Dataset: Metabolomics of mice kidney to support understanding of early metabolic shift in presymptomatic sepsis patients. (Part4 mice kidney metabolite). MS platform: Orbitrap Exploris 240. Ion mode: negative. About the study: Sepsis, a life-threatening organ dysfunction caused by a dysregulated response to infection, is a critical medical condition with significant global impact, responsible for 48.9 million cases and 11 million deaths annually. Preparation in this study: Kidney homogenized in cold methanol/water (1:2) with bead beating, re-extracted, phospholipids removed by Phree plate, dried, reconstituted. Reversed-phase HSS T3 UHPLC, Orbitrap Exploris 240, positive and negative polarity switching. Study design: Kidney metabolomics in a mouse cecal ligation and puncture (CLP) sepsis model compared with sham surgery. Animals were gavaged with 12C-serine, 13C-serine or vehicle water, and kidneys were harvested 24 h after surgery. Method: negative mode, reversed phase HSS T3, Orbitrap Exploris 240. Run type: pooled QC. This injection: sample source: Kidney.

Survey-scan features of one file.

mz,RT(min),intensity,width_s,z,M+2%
131.984,1.02,3.1e5,3,1,-
163.941,1.02,2.7e5,38,-,-
312.903,1.02,2.4e5,3,-,-
418.893,1.02,2.2e5,3,1,25
386.939,1.02,2.2e5,3,1,42
320.886,1.02,2.1e5,4,-,-
179.936,1.02,1.8e5,40,-,-
178.949,1.02,1.7e5,3,-,-
101.941,1.02,1.7e5,21,-,-
314.900,1.02,1.6e5,3,-,-
434.867,1.02,1.5e5,3,1,-
289.949,1.02,1.5e5,3,1,30
116.986,1.02,1.3e5,3,-,-
340.946,1.02,1.3e5,3,1,22
143.935,1.02,1.2e5,39,-,-
532.874,1.02,1.2e5,3,1,39
102.989,1.02,1.2e5,3,-,-
516.897,1.02,1.2e5,3,1,43
325.880,1.02,1.2e5,3,-,-
115.990,1.02,1.1e5,3,-,-
316.898,1.02,1.0e5,2,-,-
276.876,1.02,9.9e4,3,-,-
244.964,1.02,9.7e4,3,-,-
110.943,1.02,8.8e4,3,-,-
317.886,1.02,8.6e4,3,1,-
327.877,1.02,8.3e4,3,-,-
307.907,1.02,7.7e4,3,-,-
548.849,1.02,7.5e4,3,1,39
100.914,1.02,6.4e4,3,-,-
156.930,1.02,6.0e4,3,-,-
188.894,1.02,5.9e4,3,-,-
278.874,1.02,5.9e4,3,-,-
262.930,1.02,5.8e4,3,-,-
112.940,1.02,5.8e4,3,-,-
276.953,1.02,5.4e4,3,-,-
180.862,1.03,1.0e5,3,-,-
274.879,1.03,1.0e5,3,-,-
144.904,1.03,9.2e4,3,-,-
178.865,1.03,8.4e4,3,-,-
154.933,1.03,8.1e4,3,-,-
260.919,1.03,7.5e4,5,-,-
220.909,1.03,6.8e4,23,-,-
102.911,1.03,6.2e4,3,-,-
136.872,1.04,2.3e5,3,-,-
134.875,1.04,1.9e5,3,-,-
138.869,1.04,6.6e4,3,-,-
182.860,1.04,5.7e4,3,-,-
625.186,1.05,2.2e5,3,-,-
161.093,1.06,1.7e5,3,-,-
259.022,1.06,1.3e5,3,-,-
226.966,1.06,1.2e5,3,-,-
241.059,1.06,5.7e4,3,-,-
258.916,1.07,1.4e5,3,-,-
328.880,1.07,1.2e5,2,-,-
176.936,1.09,3.0e5,4,-,-
130.958,1.09,2.7e5,3,-,-
344.854,1.09,2.4e5,3,-,-
194.947,1.09,1.9e5,3,-,-
98.974,1.09,1.3e5,4,-,-
84.991,1.09,1.1e5,3,-,-
258.039,1.10,1.3e5,5,-,-
232.130,1.10,6.2e4,3,-,-
132.946,1.11,3.8e5,2,-,-
156.925,1.11,3.6e5,3,-,-
276.972,1.11,2.9e5,3,-,-
161.850,1.12,3.6e5,3,-,-
120.012,1.12,2.8e5,3,-,-
201.071,1.12,1.8e5,4,-,-
172.023,1.12,1.7e5,3,-,-
127.870,1.12,1.7e5,3,-,-
199.937,1.12,1.6e5,3,-,-
241.013,1.12,1.3e5,3,-,-
203.087,1.12,1.2e5,5,-,-
136.910,1.12,1.1e5,4,-,-
165.844,1.12,9.9e4,3,-,-
203.074,1.12,9.7e4,5,-,-
243.966,1.13,4.0e5,3,-,-
191.995,1.13,3.7e5,3,-,-
209.834,1.13,3.4e5,3,-,-
163.847,1.13,3.1e5,3,-,-
279.027,1.13,3.1e5,2,-,-
125.873,1.13,2.9e5,4,-,-
307.151,1.13,2.8e5,3,-,-
79.957,1.13,2.3e5,3,-,-
161.045,1.13,1.6e5,4,-,-
273.000,1.13,1.4e5,3,-,-
216.135,1.13,1.4e5,5,-,-
191.067,1.14,3.7e5,3,-,-
88.040,1.14,3.6e5,4,-,-
257.982,1.14,3.5e5,3,-,-
72.993,1.14,2.5e5,5,-,-
85.030,1.14,2.1e5,4,-,-
221.984,1.14,2.0e5,3,-,-
115.004,1.14,1.9e5,4,-,-
291.049,1.14,1.8e5,3,-,-
113.036,1.14,1.7e5,3,-,-
257.819,1.14,1.3e5,3,-,-
260.125,1.14,9.9e4,3,-,-
228.064,1.14,8.9e4,5,-,-
217.866,1.14,8.6e4,5,-,-
223.932,1.14,8.5e4,3,-,-
251.018,1.14,8.4e4,2,-,-
73.030,1.14,8.3e4,2,-,-
75.009,1.14,7.7e4,6,-,-
133.014,1.15,3.3e5,5,-,-
205.035,1.15,2.4e5,5,-,-
178.815,1.15,2.3e5,4,-,-
157.014,1.15,2.0e5,3,-,-
163.025,1.15,2.0e5,4,-,-
176.817,1.15,1.5e5,3,-,-
269.938,1.15,1.5e5,3,-,-
310.941,1.15,1.4e5,3,-,-
147.030,1.15,1.4e5,4,-,-
200.881,1.15,1.3e5,3,-,-
210.910,1.15,9.5e4,3,-,-
215.869,1.15,9.4e4,5,-,-
272.959,1.15,8.0e4,3,-,-
173.009,1.15,7.5e4,3,-,-
122.976,1.15,5.2e4,3,-,-
229.012,1.16,3.4e5,4,-,-
129.936,1.16,3.0e5,8,-,-
218.078,1.16,2.5e5,3,-,-
214.049,1.16,2.1e5,3,-,-
241.094,1.16,1.5e5,4,-,-
144.952,1.16,1.3e5,3,-,-
259.013,1.16,8.2e4,3,-,-
138.860,1.16,8.1e4,7,-,-
203.937,1.16,8.0e4,3,-,-
241.002,1.16,5.7e4,4,-,-
142.944,1.17,2.9e5,7,-,-
196.029,1.17,1.9e5,3,-,-
201.052,1.17,1.6e5,3,-,-
177.913,1.17,1.5e5,5,-,-
233.971,1.17,1.5e5,3,-,-
158.931,1.17,1.1e5,6,-,-
85.947,1.17,1.1e5,7,-,-
217.119,1.17,9.7e4,3,-,-
113.942,1.17,8.5e4,4,-,-
246.146,1.17,8.3e4,4,-,-
222.992,1.17,5.5e4,4,-,-
155.937,1.17,5.3e4,6,-,-
274.141,1.18,2.0e5,5,-,-
159.030,1.18,1.3e5,3,-,-
127.051,1.18,1.3e5,3,-,-
289.974,1.18,1.2e5,3,-,-
161.057,1.18,1.1e5,4,-,-
362.875,1.18,8.9e4,7,-,-
236.078,1.18,8.7e4,3,-,-
100.934,1.18,6.2e4,7,-,-
183.849,1.18,6.2e4,3,-,-
266.088,1.18,5.7e4,3,-,-
258.979,1.20,3.7e5,3,-,-
155.874,1.20,2.9e5,2,-,-
129.019,1.20,2.2e5,8,-,-
225.099,1.20,2.2e5,3,-,-
217.976,1.20,1.6e5,2,-,-
307.115,1.20,1.2e5,4,-,-
299.919,1.20,7.6e4,3,-,-
202.084,1.21,2.7e5,5,-,-
293.050,1.21,2.0e5,3,-,-
253.057,1.21,1.9e5,4,-,-
156.078,1.21,1.6e5,3,-,-
91.004,1.21,1.0e5,5,-,-
273.029,1.21,6.6e4,3,-,-
399.095,1.22,2.6e5,4,-,-
302.101,1.22,2.6e5,3,-,-
242.080,1.22,1.5e5,3,-,-
413.111,1.22,9.6e4,3,-,-
147.043,1.22,9.5e4,3,-,-
171.041,1.22,8.6e4,4,-,-
253.979,1.22,7.4e4,3,-,-
397.116,1.22,7.2e4,5,-,-
168.028,1.22,6.4e4,4,-,-
300.040,1.23,3.1e5,3,-,-
286.974,1.23,3.0e5,4,-,-
315.082,1.23,2.2e5,3,-,-
322.083,1.23,2.2e5,2,-,-
253.050,1.23,2.1e5,2,-,-
246.073,1.23,1.8e5,3,-,-
352.093,1.23,1.8e5,3,-,-
380.088,1.23,1.7e5,3,-,-
295.065,1.23,1.7e5,4,-,-
366.109,1.23,1.7e5,3,-,-
235.942,1.23,1.7e5,4,-,-
152.996,1.23,1.3e5,3,-,-
138.971,1.23,1.0e5,3,-,-
331.056,1.23,7.9e4,3,-,-
150.071,1.23,7.0e4,4,-,-
201.981,1.23,6.6e4,3,-,-
229.047,1.24,1.6e5,3,-,-
207.068,1.24,1.2e5,3,-,-
346.011,1.24,1.1e5,3,-,-
259.105,1.24,9.6e4,4,-,-
319.984,1.24,5.4e4,3,-,-
288.120,1.24,5.3e4,3,-,-
187.038,1.25,3.8e5,2,-,-
275.054,1.25,2.6e5,3,-,-
118.993,1.25,2.3e5,16,-,-
399.132,1.25,2.0e5,3,-,-
387.118,1.25,1.9e5,5,1,-
75.009,1.25,1.7e5,7,-,-
239.077,1.25,1.2e5,3,-,-
247.057,1.25,1.1e5,3,-,-
260.137,1.25,1.1e5,3,-,-
277.051,1.25,9.7e4,4,-,-
102.949,1.26,3.7e5,9,-,-
333.178,1.26,1.5e5,3,-,-
140.984,1.26,1.5e5,3,-,-
95.935,1.26,1.0e5,2,-,-
328.125,1.26,7.4e4,3,-,-
161.046,1.27,2.3e5,7,-,-
227.077,1.27,1.5e5,3,-,-
143.035,1.27,1.1e5,6,-,-
321.130,1.27,9.5e4,3,-,-
279.005,1.27,7.2e4,3,-,-
163.061,1.27,5.9e4,3,-,-
308.099,1.28,2.5e5,4,1,-
71.014,1.29,3.7e5,8,-,-
164.039,1.29,2.1e5,3,-,-
116.035,1.29,1.2e5,3,-,-
270.989,1.29,9.4e4,3,-,-
142.999,1.31,3.2e5,3,-,-
206.973,1.31,3.1e5,3,-,-
220.083,1.31,2.4e5,5,-,-
87.009,1.31,2.2e5,3,-,-
161.057,1.31,1.4e5,2,-,-
115.004,1.31,1.1e5,5,-,-
236.078,1.31,9.8e4,2,-,-
174.088,1.31,7.6e4,3,-,-
196.986,1.32,2.2e5,4,-,-
216.994,1.32,2.2e5,3,-,-
159.869,1.32,2.1e5,3,-,-
126.905,1.32,2.0e5,6,-,-
367.102,1.32,1.4e5,5,-,-
99.009,1.32,1.4e5,5,-,-
257.071,1.32,9.3e4,4,-,-
116.047,1.32,8.9e4,3,-,-
129.019,1.32,7.7e4,4,-,-
288.121,1.32,6.6e4,4,-,-
196.054,1.32,5.4e4,2,-,-
242.080,1.33,2.8e5,3,-,-
425.107,1.33,2.2e5,3,-,-
335.076,1.33,1.9e5,6,-,-
260.089,1.33,1.5e5,7,-,-
266.088,1.33,1.0e5,4,-,-
527.138,1.33,8.7e4,3,-,-
138.860,1.33,8.5e4,9,-,-
228.799,1.33,6.5e4,3,-,-
185.947,1.34,3.8e5,3,-,-
224.804,1.34,3.8e5,3,-,-
229.937,1.34,3.7e5,4,-,-
143.952,1.34,3.2e5,3,-,-
226.801,1.34,3.2e5,3,-,-
175.072,1.34,2.8e5,4,-,-
216.099,1.34,2.4e5,3,-,-
393.033,1.34,2.2e5,3,-,-
186.934,1.34,2.1e5,3,-,-
233.929,1.34,2.0e5,3,-,-
175.942,1.34,2.0e5,5,-,-
189.940,1.34,1.9e5,4,-,-
424.971,1.34,1.7e5,3,-,-
284.918,1.34,1.4e5,4,-,-
142.944,1.34,1.3e5,4,-,-
201.071,1.34,1.2e5,5,-,-
325.950,1.34,1.2e5,2,-,-
560.141,1.34,8.6e4,3,-,-
203.087,1.34,8.5e4,5,-,-
203.074,1.34,7.7e4,5,-,-
282.999,1.34,7.5e4,3,-,-
253.009,1.34,6.5e4,4,-,-
191.020,1.35,3.3e5,4,-,-
423.963,1.35,2.7e5,4,-,-
609.992,1.35,2.5e5,3,-,-
282.921,1.35,2.0e5,3,-,-
141.936,1.35,2.0e5,3,-,-
459.940,1.35,1.7e5,4,-,-
581.039,1.35,1.7e5,3,-,-
345.864,1.35,1.6e5,3,-,-
129.936,1.35,1.6e5,4,-,-
283.939,1.35,1.5e5,5,-,-
347.860,1.35,1.2e5,4,-,-
600.998,1.35,1.1e5,3,-,-
267.945,1.35,7.6e4,4,-,-
395.010,1.35,7.0e4,4,-,-
85.947,1.35,5.8e4,4,-,-
462.945,1.35,5.8e4,3,-,-
311.884,1.36,2.9e5,5,-,-
152.002,1.36,1.6e5,3,-,-
503.176,1.36,1.5e5,3,-,-
377.049,1.36,1.4e5,3,-,-
254.986,1.36,7.3e4,5,-,-
347.995,1.36,5.5e4,5,-,-
274.918,1.37,3.9e5,3,-,-
152.986,1.37,3.8e5,3,-,-
136.863,1.37,3.0e5,10,-,-
310.895,1.37,2.2e5,3,-,-
257.063,1.37,2.0e5,3,-,-
283.078,1.37,2.0e5,3,-,-
276.915,1.37,1.2e5,2,-,-
312.892,1.37,1.0e5,2,-,-
272.054,1.37,9.7e4,3,-,-
271.105,1.37,9.5e4,3,-,-
274.152,1.37,8.1e4,2,-,-
288.131,1.37,6.4e4,3,-,-
259.060,1.37,6.0e4,2,-,-
300.040,1.38,3.8e5,3,-,-
202.084,1.38,9.6e4,7,-,-
117.019,1.38,6.5e4,7,-,-
146.082,1.39,3.7e5,3,-,-
152.120,1.39,3.7e5,3,1,-
145.062,1.39,2.7e5,3,-,-
105.019,1.39,2.2e5,3,-,-
273.121,1.39,1.5e5,3,-,-
249.079,1.39,7.0e4,3,-,-
246.955,1.39,5.2e4,3,-,-
261.073,1.40,3.5e5,3,1,-
246.110,1.40,1.8e5,3,-,-
263.002,1.41,3.0e5,3,-,-
184.986,1.41,2.3e5,3,-,-
112.988,1.41,1.3e5,5,-,-
166.975,1.41,9.0e4,3,-,-
186.983,1.41,7.8e4,3,-,-
158.847,1.41,7.5e4,5,-,-
130.999,1.41,5.8e4,3,-,-
244.992,1.41,5.5e4,3,-,-
164.836,1.43,3.9e5,5,-,-
275.907,1.43,3.7e5,4,-,-
237.934,1.43,3.1e5,3,-,-
197.808,1.43,1.7e5,3,-,-
183.848,1.43,1.5e5,4,-,-
195.811,1.43,1.4e5,3,-,-
126.881,1.43,1.4e5,5,-,-
339.838,1.43,1.4e5,6,1,39
247.963,1.43,1.4e5,5,-,-
227.895,1.43,1.4e5,3,-,-
219.846,1.43,1.3e5,5,-,-
187.861,1.43,1.3e5,4,-,-
255.822,1.43,1.1e5,3,-,-
185.845,1.43,1.0e5,5,-,-
170.871,1.43,9.7e4,5,-,-
257.819,1.43,9.4e4,3,-,-
199.805,1.43,8.8e4,3,-,-
189.858,1.43,8.5e4,4,-,-
128.878,1.43,8.1e4,5,-,-
221.843,1.43,7.9e4,3,-,-
168.836,1.43,7.0e4,3,-,-
136.910,1.43,6.8e4,4,-,-
172.868,1.43,6.7e4,5,-,-
219.863,1.43,6.3e4,3,-,-
163.847,1.43,5.9e4,3,-,-
238.858,1.43,5.6e4,4,-,-
277.905,1.43,5.4e4,3,-,-
233.078,1.44,3.1e5,3,1,-
225.897,1.44,2.6e5,3,-,-
125.873,1.44,2.5e5,3,-,-
135.902,1.44,2.4e5,3,-,-
215.869,1.44,2.3e5,3,-,-
217.866,1.44,1.9e5,3,-,-
127.870,1.44,1.6e5,3,-,-
205.840,1.44,1.3e5,5,-,-
207.837,1.44,1.3e5,3,-,-
170.833,1.44,9.9e4,3,-,-
343.995,1.44,8.6e4,4,1,-
229.874,1.44,7.5e4,3,-,-
137.899,1.44,7.1e4,3,-,-
197.902,1.44,7.1e4,3,-,-
161.850,1.44,5.9e4,5,-,-
172.830,1.44,5.8e4,3,-,-
147.030,1.44,5.7e4,5,-,-
256.955,1.44,5.7e4,4,-,-
287.052,1.45,1.2e5,3,-,-
111.020,1.45,5.9e4,3,-,-
302.147,1.46,2.8e5,3,1,-
203.067,1.46,1.9e5,3,-,-
185.057,1.46,1.0e5,5,-,-
220.083,1.47,3.9e5,3,1,-
160.062,1.47,3.8e5,3,-,-
370.047,1.47,3.7e5,3,-,-
324.094,1.47,3.6e5,3,-,-
259.986,1.47,3.0e5,3,1,6
283.078,1.47,2.8e5,3,1,-
119.035,1.47,2.6e5,3,-,-
103.004,1.47,2.5e5,3,-,-
266.088,1.47,1.7e5,3,-,-
345.088,1.47,1.7e5,3,-,-
417.917,1.47,1.5e5,3,1,-
374.042,1.47,1.5e5,3,-,-
329.045,1.47,1.5e5,3,-,-
388.058,1.47,1.4e5,3,-,-
214.989,1.47,1.4e5,3,-,-
284.047,1.47,1.4e5,3,-,-
249.958,1.47,1.4e5,3,-,-
179.056,1.47,1.3e5,3,-,-
241.926,1.47,1.1e5,3,-,-
384.072,1.47,1.1e5,3,-,-
267.994,1.47,1.0e5,3,-,-
274.105,1.47,9.1e4,3,-,-
308.971,1.47,8.9e4,5,-,-
352.997,1.47,7.6e4,3,-,-
215.997,1.47,6.3e4,3,-,-
